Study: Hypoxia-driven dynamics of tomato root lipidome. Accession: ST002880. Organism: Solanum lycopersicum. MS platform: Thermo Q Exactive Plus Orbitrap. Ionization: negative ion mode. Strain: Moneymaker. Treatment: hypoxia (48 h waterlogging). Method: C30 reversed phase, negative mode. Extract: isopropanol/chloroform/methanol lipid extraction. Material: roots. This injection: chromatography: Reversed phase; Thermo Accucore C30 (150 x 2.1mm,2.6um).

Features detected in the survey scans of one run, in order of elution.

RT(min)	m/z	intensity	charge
1.16	557.1240	1.1e5	-
1.16	305.1759	1.1e5	-
1.16	299.2227	9.6e4	-
1.19	445.1139	5.2e5	-
1.19	224.0924	5.0e5	-
1.19	337.1657	4.2e5	-
1.19	325.1657	3.7e5	-
1.19	392.0936	3.4e5	-
1.19	211.1334	3.3e5	-
1.19	381.1529	3.2e5	-
1.19	379.2123	3.1e5	-
1.19	257.1757	3.1e5	-
1.19	225.1491	3.0e5	-
1.19	285.2072	2.9e5	-
1.19	333.2071	2.9e5	-
1.19	207.1384	2.8e5	-
1.19	331.1494	2.7e5	-
1.19	361.1328	1.8e5	-
1.19	287.2229	1.8e5	-
1.19	423.1655	1.7e5	-
1.19	296.1502	1.7e5	-
1.19	357.2284	1.4e5	-
1.19	443.1374	1.2e5	-
1.19	380.2803	1.2e5	-
1.19	395.2437	1.1e5	-
1.19	177.0912	1.1e5	-
1.19	319.1914	1.1e5	-
1.19	158.9092	9.4e4	-
1.22	122.8969	5.2e5	-
1.22	660.3480	5.1e5	-
1.22	194.0815	5.0e5	-
1.22	201.1489	4.3e5	-
1.22	397.1479	2.8e5	-
1.22	382.2390	2.4e5	1
1.22	549.3101	2.1e5	-
1.22	249.1492	2.1e5	-
1.22	118.8988	1.1e5	-
1.22	193.9309	9.6e4	-
1.22	194.8902	9.6e4	-
1.22	295.1914	9.1e4	-
1.24	313.2385	4.8e5	-
1.24	447.2751	4.7e5	1
1.24	265.1362	4.5e5	-
1.24	277.1840	4.2e5	-
1.24	242.0820	3.4e5	-
1.24	153.8674	3.2e5	-
1.24	260.8394	2.9e5	-
1.24	195.8768	2.1e5	-
1.24	261.8354	1.6e5	-
1.24	271.1914	1.4e5	-
1.24	236.8169	1.0e5	-
1.27	215.0838	3.7e5	1
1.27	217.8534	3.4e5	-
1.27	179.8817	3.1e5	-
1.27	234.8195	2.8e5	-
1.27	155.8645	2.2e5	-
1.27	197.8847	2.1e5	-
1.27	215.1647	2.0e5	-
1.27	214.8587	1.5e5	-
1.27	277.8744	1.4e5	-
1.27	349.9933	1.0e5	-
1.27	199.8043	9.3e4	-
1.27	218.8519	8.5e4	-
1.30	278.0252	5.2e5	-
1.30	179.1151	2.5e5	-
1.30	197.8072	2.4e5	-
1.30	195.8101	1.6e5	-
1.30	412.0832	1.4e5	-
1.30	168.8352	1.1e5	-
1.30	251.1094	8.5e4	-
1.30	409.1329	7.3e4	-
1.30	293.1396	6.7e4	-
1.30	179.0553	5.8e4	-
1.32	255.1601	5.6e5	-
1.32	301.1656	5.2e5	-
1.32	369.1530	1.8e5	-
1.32	170.8322	1.5e5	-
1.32	324.0300	6.5e4	-
1.35	181.1139	2.3e5	-
1.35	293.1009	2.0e5	-
1.35	112.9880	1.1e5	-
1.35	179.1173	1.0e5	-
1.35	352.9929	9.1e4	-
1.35	262.0301	5.6e4	-
1.38	334.1658	5.0e5	-
1.38	430.1636	2.9e5	-
1.38	269.1757	2.6e5	-
1.38	179.0990	2.5e5	-
1.38	179.1137	2.2e5	-
1.38	179.8913	1.3e5	-
1.38	293.8697	1.2e5	-
1.38	350.0462	1.2e5	-
1.38	115.9228	1.0e5	-
1.38	112.0025	7.0e4	-
1.38	314.2418	6.8e4	-
1.40	190.9276	2.4e5	-
1.40	179.1840	2.0e5	-
1.40	303.9726	1.8e5	-
1.40	163.8963	1.2e5	-
1.40	305.9696	9.5e4	-
1.40	432.1609	9.2e4	-
1.40	256.1634	7.8e4	-
1.40	531.0726	7.5e4	-
1.40	539.1091	7.0e4	-
1.40	663.3302	6.3e4	-
1.40	354.9950	6.1e4	-
1.40	116.9313	5.6e4	-
1.43	303.0483	8.8e4	-
1.46	265.1596	1.7e5	-
1.46	157.1223	9.3e4	-
1.48	146.9222	4.3e5	-
1.48	182.9877	1.3e5	-
1.48	305.0486	1.1e5	-
1.48	253.1808	1.1e5	-
1.48	279.1636	1.0e5	-
1.48	410.0710	7.4e4	-
1.48	207.1748	7.2e4	-
1.48	335.2226	6.5e4	-
1.48	241.1805	5.6e4	-
1.48	265.1204	5.1e4	-
1.51	267.1535	3.8e5	-
1.51	531.3030	2.2e5	-
1.51	265.2895	2.0e5	-
1.51	394.0790	1.9e5	-
1.51	414.0761	1.8e5	-
1.51	335.1499	1.8e5	-
1.51	148.9379	1.5e5	-
1.51	115.8785	1.3e5	-
1.51	267.1963	1.2e5	-
1.51	454.1296	1.0e5	-
1.51	287.9034	8.7e4	-
1.51	222.0766	5.4e4	-
1.51	405.2759	5.4e4	-
1.54	239.0668	1.9e5	-
1.54	258.0570	1.3e5	-
1.54	540.1173	1.1e5	-
1.54	144.9163	1.0e5	-
1.54	553.1591	8.6e4	-
1.54	299.7761	7.8e4	-
1.54	511.1692	7.5e4	-
1.54	411.1481	6.5e4	-
1.54	416.0237	6.4e4	-
1.54	325.2384	5.3e4	-
1.54	339.2176	5.1e4	-
1.54	189.0073	5.1e4	-
1.56	147.9200	2.7e5	-
1.56	286.0514	1.0e5	-
1.56	150.9799	6.4e4	-
1.56	150.9899	5.9e4	-
1.56	754.4015	5.8e4	-
1.56	346.0726	5.5e4	-
1.56	241.9134	5.0e4	-
1.59	335.1693	1.0e5	-
1.59	144.9281	8.3e4	-
1.59	144.9799	7.6e4	-
1.59	539.3127	6.4e4	-
1.59	191.1069	5.6e4	-
1.62	315.2539	3.0e5	-
1.62	115.9235	1.7e5	-
1.62	442.1979	1.4e5	-
1.62	459.1327	5.0e4	-
1.64	541.1016	3.2e5	1
1.64	383.0926	1.0e5	-
1.64	150.9333	6.7e4	-
1.64	161.9344	5.8e4	-
1.64	431.1669	5.7e4	-
1.67	180.9725	3.3e5	-
1.67	206.9721	2.4e5	-
1.67	231.9313	2.3e5	-
1.67	144.9161	1.2e5	-
1.67	481.2019	1.1e5	-
1.67	536.2990	9.1e4	-
1.67	396.0880	8.7e4	-
1.67	171.1381	8.5e4	-
1.67	116.9216	6.2e4	-
1.67	448.2470	5.0e4	-
1.70	353.2005	3.5e5	1
1.70	316.0619	2.2e5	-
1.70	215.8454	1.4e5	-
1.70	178.9768	1.3e5	-
1.70	159.0409	9.2e4	-
1.70	116.9220	6.9e4	-
1.70	150.9152	5.7e4	-
1.72	562.3148	5.3e5	1
1.72	271.0644	3.7e5	-
1.72	312.1722	2.4e5	-
1.72	351.0904	2.1e5	-
1.72	229.1805	1.7e5	-
1.72	277.1445	1.5e5	-
1.72	317.1327	1.4e5	-
1.72	297.1708	1.3e5	-
1.72	159.9380	1.3e5	-
1.72	158.9093	1.1e5	-
1.72	275.1688	9.7e4	-
1.72	154.9731	7.9e4	-
1.72	177.0395	6.3e4	-
1.72	195.9303	5.9e4	-
1.72	255.1965	5.3e4	-
1.75	146.9205	3.9e5	-
1.75	115.9231	1.8e5	-
